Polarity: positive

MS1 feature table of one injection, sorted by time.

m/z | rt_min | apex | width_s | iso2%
137.964 | 14.24 | 7.5e0 | 6 | -
102.092 | 14.24 | 7.1e0 | 6 | -
115.966 | 14.25 | 3.2e1 | 27 | -
478.445 | 14.25 | 8.5e0 | 5 | -
594.589 | 14.25 | 8.0e0 | 6 | -
145.954 | 14.26 | 2.6e1 | 4 | -
244.887 | 14.27 | 1.3e1 | 5 | -
182.967 | 14.27 | 3.7e1 | 3 | -
165.992 | 14.27 | 1.8e1 | 8 | -
644.596 | 14.27 | 8.7e0 | 4 | -
101.010 | 14.28 | 1.4e1 | 10 | -
634.636 | 14.28 | 9.1e0 | 6 | -
551.550 | 14.28 | 8.1e0 | 2 | -
639.179 | 14.28 | 8.1e0 | 3 | -
422.381 | 14.29 | 1.6e1 | 6 | -
790.613 | 14.29 | 6.8e0 | 3 | -
443.331 | 14.30 | 1.2e1 | 5 | -
624.663 | 14.30 | 9.1e0 | 5 | -
586.504 | 14.32 | 7.1e0 | 4 | -
138.980 | 14.32 | 1.6e1 | 5 | -
124.961 | 14.32 | 6.1e0 | 4 | -
335.297 | 14.32 | 5.3e0 | 5 | -
101.073 | 14.33 | 2.2e1 | 3 | -
622.626 | 14.33 | 1.0e1 | 4 | -
658.500 | 14.33 | 8.1e0 | 4 | -
563.553 | 14.34 | 7.1e0 | 5 | -
546.516 | 14.34 | 6.1e0 | 3 | -
284.919 | 14.35 | 2.8e1 | 4 | -
142.992 | 14.35 | 2.5e1 | 6 | -
113.964 | 14.35 | 2.1e1 | 11 | -
110.977 | 14.35 | 6.1e0 | 5 | -
284.915 | 14.36 | 3.1e1 | 18 | -
482.409 | 14.36 | 1.2e1 | 4 | -
487.371 | 14.36 | 1.0e1 | 4 | -
652.643 | 14.37 | 8.5e0 | 4 | -
567.580 | 14.37 | 6.1e0 | 7 | -
454.450 | 14.38 | 1.6e1 | 5 | -
570.457 | 14.38 | 1.0e1 | 6 | -
102.128 | 14.38 | 8.1e0 | 5 | -
163.986 | 14.38 | 7.1e0 | 7 | -
478.435 | 14.38 | 1.0e1 | 4 | -
137.974 | 14.38 | 1.0e1 | 5 | -
167.990 | 14.39 | 6.1e0 | 3 | -
141.956 | 14.40 | 2.8e1 | 8 | -
548.518 | 14.40 | 1.4e1 | 4 | -
522.518 | 14.40 | 7.1e0 | 5 | -
270.096 | 14.41 | 1.6e1 | 3 | -
562.527 | 14.42 | 1.4e1 | 6 | -
568.598 | 14.42 | 6.9e0 | 2 | -
505.261 | 14.43 | 2.0e1 | 6 | -
223.991 | 14.43 | 2.8e1 | 7 | -
125.970 | 14.43 | 9.1e0 | 6 | -
245.884 | 14.44 | 3.0e1 | 6 | -
466.258 | 14.44 | 1.9e1 | 5 | -
536.512 | 14.44 | 1.4e1 | 5 | -
282.908 | 14.44 | 6.1e0 | 6 | -
464.418 | 14.45 | 1.1e1 | 4 | -
140.997 | 14.46 | 4.7e1 | 15 | -
182.966 | 14.46 | 3.9e1 | 6 | -
158.965 | 14.46 | 1.3e1 | 3 | -
178.993 | 14.46 | 7.6e0 | 5 | -
539.194 | 14.47 | 2.0e1 | 5 | -
286.918 | 14.47 | 1.4e1 | 6 | -
648.655 | 14.47 | 1.0e1 | 3 | -
422.385 | 14.48 | 1.5e1 | 6 | -
524.535 | 14.48 | 1.1e1 | 3 | -
580.581 | 14.49 | 1.0e1 | 3 | -
101.010 | 14.49 | 1.7e1 | 17 | -
607.618 | 14.49 | 1.3e1 | 4 | -
156.992 | 14.49 | 1.1e1 | 8 | -
652.678 | 14.49 | 9.1e0 | 4 | -
660.649 | 14.50 | 1.0e1 | 5 | -
614.549 | 14.50 | 9.1e0 | 4 | -
102.096 | 14.50 | 8.1e0 | 3 | -
311.268 | 14.51 | 2.5e1 | 13 | -
520.494 | 14.51 | 1.4e1 | 4 | -
562.535 | 14.51 | 1.4e1 | 4 | -
113.970 | 14.51 | 1.3e1 | 5 | -
137.971 | 14.51 | 1.0e1 | 5 | -
466.433 | 14.52 | 1.5e1 | 7 | -
117.963 | 14.52 | 1.4e1 | 5 | -
478.444 | 14.52 | 1.3e1 | 3 | -
114.016 | 14.52 | 1.1e1 | 4 | -
616.590 | 14.53 | 1.3e1 | 4 | -
454.445 | 14.53 | 8.1e0 | 4 | -
250.871 | 14.53 | 7.1e0 | 4 | -
593.584 | 14.53 | 6.1e0 | 5 | -
145.955 | 14.54 | 2.8e1 | 3 | -
100.014 | 14.54 | 2.1e1 | 6 | -
582.595 | 14.54 | 1.8e1 | 4 | -
508.497 | 14.54 | 1.6e1 | 5 | -
676.677 | 14.54 | 9.1e0 | 4 | -
484.390 | 14.54 | 7.3e0 | 4 | -
525.529 | 14.54 | 7.1e0 | 6 | -
668.597 | 14.54 | 5.1e0 | 4 | -
494.479 | 14.54 | 2.0e1 | 5 | -
101.508 | 14.54 | 1.5e1 | 8 | -
584.516 | 14.54 | 8.9e0 | 2 | -
630.605 | 14.54 | 8.1e0 | 5 | -
103.958 | 14.54 | 6.1e0 | 5 | -
